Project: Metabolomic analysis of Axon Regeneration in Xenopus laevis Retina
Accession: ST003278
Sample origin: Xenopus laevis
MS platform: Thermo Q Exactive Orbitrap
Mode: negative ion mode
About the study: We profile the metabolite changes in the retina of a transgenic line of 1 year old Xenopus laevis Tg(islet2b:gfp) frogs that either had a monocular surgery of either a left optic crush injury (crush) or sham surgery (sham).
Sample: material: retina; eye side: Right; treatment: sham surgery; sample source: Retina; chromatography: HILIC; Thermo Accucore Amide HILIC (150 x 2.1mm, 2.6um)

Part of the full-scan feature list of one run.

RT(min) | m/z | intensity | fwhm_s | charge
2.87 | 305.9635 | 9.7e3 | 5 | -
2.87 | 408.1794 | 9.6e3 | 5 | -
2.87 | 332.1231 | 9.5e3 | 4 | -
2.87 | 142.8957 | 9.5e3 | 4 | -
2.87 | 258.8191 | 9.4e3 | 5 | -
2.87 | 163.8462 | 9.3e3 | 12 | -
2.87 | 256.8221 | 9.2e3 | 4 | -
2.87 | 110.9989 | 9.1e3 | 17 | -
2.87 | 298.0965 | 8.9e3 | 5 | -
2.87 | 222.8112 | 8.9e3 | 10 | -
2.87 | 157.8622 | 8.8e3 | 5 | -
2.87 | 181.8367 | 8.4e3 | 4 | -
2.87 | 167.9310 | 8.3e3 | 5 | -
2.87 | 126.9348 | 8.2e3 | 5 | -
2.87 | 121.0033 | 7.9e3 | 5 | -
2.87 | 265.8511 | 7.9e3 | 7 | -
2.87 | 595.3257 | 7.9e3 | 4 | -
2.87 | 325.1845 | 7.8e3 | 5 | -
2.87 | 252.0143 | 7.7e3 | 4 | -
2.87 | 321.1029 | 7.7e3 | 5 | -
2.87 | 155.9697 | 7.7e3 | 5 | -
2.87 | 264.9346 | 7.5e3 | 4 | -
2.87 | 312.9732 | 7.3e3 | 52 | -
2.87 | 182.8961 | 7.1e3 | 10 | -
2.87 | 159.8779 | 6.9e3 | 8 | -
2.87 | 117.0182 | 6.9e3 | 4 | -
2.87 | 211.8306 | 6.9e3 | 4 | -
2.87 | 104.9527 | 6.9e3 | 6 | -
2.87 | 208.9875 | 6.8e3 | 24 | -
2.87 | 169.8733 | 6.7e3 | 12 | -
2.87 | 116.9274 | 6.5e3 | 4 | -
2.87 | 332.9223 | 6.5e3 | 8 | -
2.87 | 362.9700 | 6.5e3 | 39 | -
2.87 | 311.1689 | 6.5e3 | 5 | -
2.87 | 261.8134 | 6.3e3 | 7 | -
2.87 | 131.0352 | 6.2e3 | 8 | -
2.87 | 252.1088 | 6.2e3 | 6 | -
2.87 | 126.9040 | 6.1e3 | 4 | -
2.87 | 89.0232 | 6.0e3 | 4 | -
2.87 | 258.9161 | 6.0e3 | 4 | -
2.87 | 118.9297 | 5.9e3 | 7 | -
2.87 | 339.2002 | 5.8e3 | 7 | -
2.87 | 267.8483 | 5.8e3 | 8 | -
2.87 | 171.8703 | 5.7e3 | 10 | -
2.87 | 92.9268 | 5.7e3 | 5 | -
2.87 | 225.8971 | 5.6e3 | 8 | -
2.87 | 249.9422 | 5.6e3 | 6 | -
2.87 | 186.8636 | 5.5e3 | 10 | -
2.87 | 185.0217 | 5.4e3 | 6 | -
2.87 | 192.9284 | 5.4e3 | 4 | -
2.87 | 144.9225 | 5.3e3 | 9 | -
2.87 | 115.0026 | 5.2e3 | 8 | -
2.87 | 126.8799 | 5.2e3 | 9 | -
2.87 | 267.9531 | 5.0e3 | 10 | -
2.87 | 245.9473 | 4.9e3 | 12 | -
2.87 | 423.2074 | 4.9e3 | 6 | -
2.87 | 121.9430 | 4.8e3 | 6 | -
2.87 | 209.0039 | 4.5e3 | 12 | -
2.87 | 173.0043 | 4.5e3 | 6 | -
2.87 | 172.0805 | 4.5e3 | 3 | -
2.87 | 245.7927 | 4.4e3 | 9 | -
2.87 | 87.7205 | 4.2e3 | 4 | -
2.87 | 789.4526 | 4.0e3 | 10 | -
2.87 | 206.9215 | 3.9e3 | 8 | -
2.87 | 159.8593 | 3.8e3 | 9 | -
2.87 | 98.9478 | 3.8e3 | 8 | -
2.87 | 208.7862 | 3.6e3 | 13 | -
2.87 | 247.8901 | 3.6e3 | 5 | -
2.87 | 150.9407 | 3.6e3 | 7 | -
2.87 | 131.9892 | 3.6e3 | 17 | -
2.87 | 297.8693 | 3.5e3 | 17 | -
2.87 | 308.1714 | 3.5e3 | 13 | -
2.87 | 88.0027 | 3.4e3 | 10 | -
2.87 | 188.9327 | 3.4e3 | 9 | -
2.87 | 395.1757 | 3.4e3 | 8 | -
2.87 | 146.9075 | 3.4e3 | 9 | -
2.87 | 439.6844 | 3.3e3 | 8 | -
2.87 | 199.8865 | 3.2e3 | 4 | -
2.87 | 87.7158 | 3.1e3 | 18 | -
2.89 | 296.9816 | 5.0e3 | 24 | -
2.91 | 87.7163 | 3.2e3 | 13 | -
2.94 | 181.8993 | 3.6e3 | 19 | -
2.96 | 186.0014 | 5.7e4 | 6 | 1
2.96 | 190.9280 | 3.9e4 | 6 | -
2.96 | 197.8122 | 3.2e4 | 32 | -
2.96 | 135.9700 | 2.5e4 | 13 | -
2.96 | 105.9593 | 2.0e4 | 14 | -
2.96 | 195.8151 | 1.9e4 | 26 | -
2.96 | 262.9762 | 1.1e4 | 54 | -
2.96 | 387.0783 | 9.3e3 | 13 | -
2.96 | 286.0892 | 8.2e3 | 7 | -
2.96 | 159.9936 | 7.4e3 | 42 | -
2.96 | 270.0655 | 6.2e3 | 7 | -
2.96 | 265.1481 | 5.5e3 | 23 | -
2.96 | 162.9020 | 5.4e3 | 7 | -
2.96 | 87.7193 | 4.4e3 | 22 | -
2.96 | 130.9915 | 3.9e3 | 12 | -
2.98 | 178.9767 | 3.7e4 | 22 | -
2.98 | 391.1893 | 3.5e4 | 6 | 1
2.98 | 144.9909 | 3.3e4 | 13 | -
2.98 | 172.0834 | 2.3e4 | 8 | -
2.98 | 172.0911 | 2.2e4 | 7 | -
2.98 | 195.8060 | 1.8e4 | 8 | -
2.98 | 232.1090 | 1.3e4 | 6 | -
2.98 | 286.0728 | 8.9e3 | 7 | -
2.98 | 201.1222 | 7.7e3 | 7 | -
2.98 | 301.1001 | 6.5e3 | 6 | -
2.98 | 436.0716 | 5.6e3 | 6 | -
2.98 | 468.0777 | 5.5e3 | 13 | -
2.98 | 459.1768 | 5.3e3 | 15 | -
2.98 | 173.0937 | 5.2e3 | 7 | -
2.98 | 219.0904 | 5.2e3 | 4 | -
2.98 | 131.0353 | 5.1e3 | 4 | -
2.98 | 237.0878 | 3.7e3 | 5 | -
2.98 | 226.8012 | 3.6e3 | 7 | -
2.98 | 224.9826 | 3.1e3 | 20 | -
3.00 | 194.9881 | 2.4e4 | 7 | -
3.00 | 148.9512 | 7.7e3 | 10 | -
3.00 | 84.9894 | 4.0e3 | 17 | -
3.01 | 195.8061 | 1.6e4 | 8 | -
3.01 | 213.9823 | 6.1e3 | 43 | -
3.07 | 128.9586 | 4.4e4 | 6 | -
3.07 | 248.9606 | 3.8e4 | 4 | -
3.07 | 135.0303 | 3.5e4 | 6 | -
3.07 | 129.9748 | 3.2e4 | 4 | -
3.07 | 137.0082 | 2.4e4 | 4 | -
3.07 | 189.9311 | 2.0e4 | 4 | -
3.07 | 316.9483 | 1.8e4 | 4 | -
3.07 | 196.9466 | 1.2e4 | 5 | -
3.07 | 264.9347 | 1.2e4 | 7 | -
3.07 | 384.9360 | 1.2e4 | 16 | -
3.07 | 114.0164 | 9.1e3 | 12 | -
3.07 | 170.9435 | 7.1e3 | 27 | -
3.07 | 238.9317 | 5.3e3 | 16 | -
3.07 | 88.0028 | 3.3e3 | 17 | -
3.12 | 84.9499 | 4.9e4 | 37 | -
3.12 | 381.1605 | 4.6e4 | 8 | -
3.12 | 197.8026 | 3.4e4 | 9 | -
3.12 | 107.9927 | 2.9e4 | 10 | -
3.12 | 157.8717 | 2.7e4 | 7 | -
3.12 | 144.9909 | 2.7e4 | 19 | -
3.12 | 214.8797 | 2.6e4 | 8 | -
3.12 | 344.9793 | 2.4e4 | 76 | -
3.12 | 176.8167 | 2.1e4 | 9 | -
3.12 | 352.0730 | 2.1e4 | 20 | -
3.12 | 93.0067 | 2.0e4 | 7 | -
3.12 | 345.1837 | 2.0e4 | 8 | 1
3.12 | 161.8416 | 1.8e4 | 5 | -
3.12 | 305.9635 | 1.3e4 | 5 | -
3.12 | 179.9022 | 1.1e4 | 8 | -
3.12 | 102.9557 | 1.1e4 | 10 | -
3.12 | 203.8440 | 9.7e3 | 10 | -
3.12 | 155.9697 | 9.1e3 | 10 | -
3.12 | 275.8244 | 8.8e3 | 9 | -
3.12 | 118.0135 | 8.4e3 | 5 | -
3.12 | 518.0748 | 7.9e3 | 17 | -
3.12 | 180.8118 | 6.3e3 | 7 | -
3.12 | 224.0773 | 5.8e3 | 6 | -
3.12 | 87.7161 | 5.0e3 | 12 | -
3.12 | 261.8133 | 4.8e3 | 12 | -
3.12 | 197.7803 | 4.8e3 | 10 | -
3.12 | 215.8683 | 4.5e3 | 8 | -
3.12 | 148.9516 | 4.1e3 | 5 | -
3.12 | 112.9725 | 3.9e3 | 12 | -
3.12 | 309.9587 | 3.8e3 | 9 | -
3.12 | 107.9846 | 3.7e3 | 18 | -
3.12 | 124.9540 | 3.7e3 | 8 | -
3.12 | 409.1917 | 3.6e3 | 8 | -
3.12 | 188.9327 | 3.5e3 | 5 | -
3.12 | 112.9523 | 3.4e3 | 9 | -
3.12 | 208.8369 | 3.3e3 | 12 | -
3.12 | 112.9966 | 3.2e3 | 25 | -
3.12 | 277.8214 | 3.1e3 | 8 | -
3.12 | 238.8582 | 3.1e3 | 17 | -
3.14 | 68.9944 | 5.7e4 | 10 | -
3.14 | 219.0966 | 5.4e4 | 10 | 1
3.14 | 190.9280 | 4.7e4 | 7 | -
3.14 | 173.0844 | 4.3e4 | 10 | 1
3.14 | 148.0065 | 4.1e4 | 10 | 1
3.14 | 259.8165 | 3.8e4 | 6 | -
3.14 | 123.9010 | 3.2e4 | 9 | -
3.14 | 138.8592 | 2.9e4 | 7 | -
3.14 | 194.9882 | 2.7e4 | 15 | -
3.14 | 180.8991 | 2.5e4 | 5 | -
3.14 | 231.9316 | 2.2e4 | 10 | -
3.14 | 170.8702 | 2.1e4 | 6 | -
3.14 | 178.8149 | 2.0e4 | 8 | -
3.14 | 191.8546 | 1.9e4 | 5 | -
3.14 | 156.0559 | 1.5e4 | 6 | -
3.14 | 146.9651 | 1.5e4 | 12 | -
3.14 | 383.1576 | 1.5e4 | 10 | 1
3.14 | 157.8703 | 1.4e4 | 6 | -
3.14 | 260.1407 | 1.4e4 | 8 | 1
3.14 | 125.8992 | 1.3e4 | 10 | -
3.14 | 146.9378 | 1.3e4 | 7 | -
3.14 | 219.8551 | 1.3e4 | 12 | -
3.14 | 119.9460 | 1.3e4 | 7 | -
3.14 | 214.0215 | 1.3e4 | 7 | -
3.14 | 159.8687 | 1.1e4 | 7 | -
3.14 | 286.0729 | 1.0e4 | 7 | -
